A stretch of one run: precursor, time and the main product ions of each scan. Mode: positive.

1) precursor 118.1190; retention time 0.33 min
**>30%** 110.1771

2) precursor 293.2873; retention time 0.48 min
**>30%** 159.0757; 169.1573; 191.1395; 252.1328
**10-30%** 180.1871; 191.1508
**<10%** 155.9189; 191.1621; 244.8418; 269.1020

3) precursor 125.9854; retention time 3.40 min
**>30%** 111.0449
**<10%** 109.7459; 114.9246

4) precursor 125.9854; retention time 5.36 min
**>30%** 100.9289; 100.9520; 103.0549; 113.0410
**10-30%** 100.9580; 111.1032
**<10%** 103.0671; 103.8945; 113.0641

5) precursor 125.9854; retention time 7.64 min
**>30%** 100.9556; 112.0965
**<10%** 100.0542; 100.9767

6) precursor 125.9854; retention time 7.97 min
**>30%** 106.1808; 112.8345

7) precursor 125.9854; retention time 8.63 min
**>30%** 100.9540
**<10%** 100.9778; 117.3449; 118.3090

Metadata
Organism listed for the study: Environmental
Instrument: Agilent 6545 LC/Q-TOF
Material: ex vivo human gut microbiome community
Treatment: mycophenolate mofetil
Study: Drug metabolism by the human gut microbiome
Accession: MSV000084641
